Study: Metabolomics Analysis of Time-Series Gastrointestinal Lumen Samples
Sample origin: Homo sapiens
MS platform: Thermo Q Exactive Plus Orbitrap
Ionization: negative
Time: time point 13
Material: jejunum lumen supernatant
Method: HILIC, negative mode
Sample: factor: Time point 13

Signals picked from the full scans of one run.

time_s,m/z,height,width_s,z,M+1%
176,112.984,4.7e5,18,-,-
176,101.932,3.6e5,49,-,-
176,245.066,3.5e5,5,-,-
176,245.011,2.4e5,4,2,28
176,75.007,2.3e5,7,-,-
176,201.075,2.2e5,5,-,-
176,153.054,2.1e5,5,-,-
176,98.938,1.6e5,124,-,-
176,197.044,1.6e5,8,-,-
176,324.149,1.4e5,5,2,41
176,409.113,1.4e5,6,-,-
176,281.065,1.2e5,7,-,-
176,210.039,1.1e5,5,-,-
176,249.076,1.1e5,6,-,-
176,255.050,9.9e4,8,-,-
176,253.107,9.7e4,10,-,-
176,289.071,9.6e4,7,-,-
177,144.922,7.2e5,8,-,-
177,89.023,6.9e5,9,-,-
177,194.995,6.7e5,6,1,7
177,568.293,6.4e5,4,1,33
177,184.060,6.1e5,4,1,11
177,253.071,6.0e5,7,1,16
177,173.044,5.6e5,8,1,7
177,191.055,5.0e5,7,-,-
177,311.168,4.6e5,5,1,18
177,211.060,4.3e5,8,-,-
177,325.183,4.2e5,5,-,-
177,220.060,4.1e5,6,-,-
177,188.091,4.0e5,4,-,-
177,129.018,3.9e5,12,-,-
177,221.044,3.1e5,8,-,-
177,266.017,3.0e5,4,2,30
177,259.017,2.8e5,4,2,26
177,153.018,2.7e5,9,-,-
177,209.044,2.6e5,8,-,-
177,255.134,2.6e5,6,-,-
177,243.050,2.6e5,6,-,-
177,446.289,2.5e5,6,1,32
177,197.055,2.4e5,4,-,-
177,251.055,2.3e5,7,-,-
177,367.102,2.2e5,7,-,-
177,229.070,2.2e5,8,-,-
177,265.147,2.1e5,5,-,-
177,239.091,1.9e5,5,-,-
177,111.007,1.9e5,7,-,-
177,315.086,1.9e5,7,-,-
177,277.071,1.8e5,7,-,-
177,349.092,1.8e5,6,-,-
177,515.303,1.7e5,4,1,34
177,279.086,1.7e5,7,-,-
177,239.996,1.6e5,13,-,-
177,297.152,1.6e5,5,-,-
177,175.060,1.6e5,6,-,-
177,199.071,1.6e5,5,-,-
177,117.018,1.6e5,7,-,-
177,117.054,1.6e5,6,-,-
177,237.039,1.6e5,7,-,-
177,267.086,1.5e5,9,-,-
177,143.033,1.5e5,13,-,-
177,215.091,1.5e5,6,-,-
177,145.049,1.5e5,7,-,-
177,250.071,1.4e5,6,-,-
177,209.081,1.4e5,5,-,-
177,353.087,1.4e5,5,-,-
177,292.082,1.2e5,7,-,-
177,263.055,1.2e5,7,-,-
177,291.086,1.2e5,8,-,-
177,317.113,1.2e5,5,-,-
177,243.086,1.1e5,6,-,-
177,193.060,1.1e5,4,-,-
177,319.081,1.1e5,7,-,-
177,129.054,1.1e5,7,-,-
177,251.103,1.1e5,5,-,-
177,226.071,1.1e5,6,-,-
177,415.032,1.1e5,7,-,-
177,321.097,1.1e5,7,-,-
177,305.066,1.1e5,8,-,-
177,151.038,1.1e5,8,-,-
177,283.082,1.1e5,9,-,-
177,138.018,1.1e5,48,-,-
177,361.113,1.0e5,4,-,-
177,391.123,1.0e5,5,-,-
177,206.081,9.9e4,6,-,-
177,308.136,9.7e4,5,2,42
177,215.055,6.3e5,7,1,9
177,223.060,3.7e5,8,1,12
177,204.065,3.6e5,7,-,-
177,192.065,3.4e5,6,1,14
177,240.134,3.4e5,8,1,19
177,182.044,2.9e5,12,-,-
177,263.022,2.5e5,7,-,-
177,185.044,2.2e5,7,-,-
177,210.076,1.9e5,6,-,-
177,87.007,1.8e5,8,-,-
177,182.081,1.5e5,5,-,-
177,295.081,1.4e5,8,-,-
177,197.080,1.4e5,7,-,-
177,269.627,1.4e5,4,-,-
177,217.070,1.3e5,6,-,-
177,216.086,1.3e5,7,-,-
177,286.140,1.2e5,7,-,-
177,222.076,1.2e5,5,-,-
177,341.065,9.5e4,9,-,-
177,255.097,9.3e4,4,-,-
178,191.018,1.3e5,10,-,-
178,117.927,1.3e5,7,-,-
178,155.033,1.0e5,9,-,-
178,187.940,4.0e5,32,-,-
178,255.086,2.3e5,13,1,16
178,115.038,1.4e5,25,-,-
178,145.922,9.8e4,131,-,-
179,224.055,1.1e5,8,-,-
179,140.984,1.0e5,19,-,-
179,203.072,1.2e5,5,-,-
180,236.092,2.5e5,12,1,13
180,159.028,1.0e5,9,-,-
180,241.118,3.8e5,8,1,16
180,276.111,2.3e5,6,-,-
181,133.990,7.5e5,2,1,4
181,84.007,1.9e5,15,-,-
181,80.964,9.5e4,10,-,-
181,144.922,6.8e5,5,-,-
181,160.934,2.1e5,18,-,-
181,169.832,2.0e5,19,-,-
181,140.984,9.6e4,2,-,-
182,65.013,2.8e5,39,-,-
182,115.919,7.8e5,4,-,-
182,167.835,1.7e5,20,-,-
183,171.830,9.9e4,19,-,-
183,157.049,2.9e5,8,-,-
184,125.042,3.0e5,6,-,-
185,157.013,5.5e5,4,1,8
185,207.050,2.6e5,6,1,9
186,161.044,6.9e5,7,1,7
186,144.922,6.0e5,4,-,-
186,187.060,2.8e5,11,1,11
186,239.076,2.2e5,6,1,10
186,134.059,1.3e5,10,-,-
186,133.990,6.2e5,4,-,-
187,111.007,9.5e4,3,-,-
187,213.039,2.1e5,7,1,13
188,181.060,4.1e5,9,1,12
188,144.065,3.7e5,9,-,-
188,196.060,3.2e5,7,1,9
188,170.044,1.9e5,7,-,-
188,128.034,1.3e5,7,-,-
189,169.049,5.0e5,7,-,-
189,188.091,3.5e5,6,1,9
189,181.994,3.0e5,11,-,-
189,251.076,3.0e5,6,1,10
190,115.919,7.8e5,3,-,-
191,144.922,5.8e5,2,-,-
191,156.029,2.2e5,4,1,6
191,103.038,3.6e5,2,-,-
191,445.206,1.6e5,6,1,22
192,103.038,3.6e5,2,-,-
193,127.038,1.8e5,6,-,-
194,241.118,3.0e5,8,-,-
194,201.075,1.6e5,7,-,-
194,192.049,1.4e5,7,-,-
195,144.922,5.5e5,3,-,-
195,103.038,3.7e5,2,-,-
195,200.055,1.7e5,17,1,12
195,109.039,1.0e5,4,-,-
196,264.087,3.2e5,16,-,-
196,230.996,3.0e5,7,-,-
196,167.033,1.3e5,12,-,-
196,165.040,3.9e5,14,-,-
196,103.038,3.6e5,3,-,-
196,111.007,1.3e5,13,-,-
197,183.065,5.8e5,6,1,10
197,136.990,1.4e5,8,-,-
197,213.016,1.3e5,7,-,-
199,103.038,3.4e5,3,-,-
199,227.066,1.3e5,9,-,-
199,152.034,4.2e5,2,-,-
199,65.013,2.9e5,4,-,-
200,144.922,4.9e5,2,-,-
200,233.065,4.1e5,9,-,-
200,112.984,3.3e5,1,-,-
200,273.072,1.4e5,9,-,-
201,110.034,1.2e5,7,-,-
202,197.043,1.3e5,9,-,-
202,189.075,9.5e4,6,-,-
202,240.138,1.4e5,9,-,-
202,236.113,9.7e4,9,-,-
202,153.040,4.7e5,8,-,-
202,132.866,2.2e5,3,-,-
202,65.013,2.2e5,1,-,-
202,108.044,1.1e5,9,-,-
203,115.919,7.6e5,4,-,-
203,258.019,9.6e4,8,-,-
203,65.013,2.4e5,1,-,-
203,448.296,2.2e5,13,-,-
204,101.023,6.8e5,7,-,-
204,103.038,3.2e5,6,-,-
204,89.023,3.6e5,5,1,5
207,465.320,1.1e5,14,-,-
207,143.033,3.7e5,8,-,-
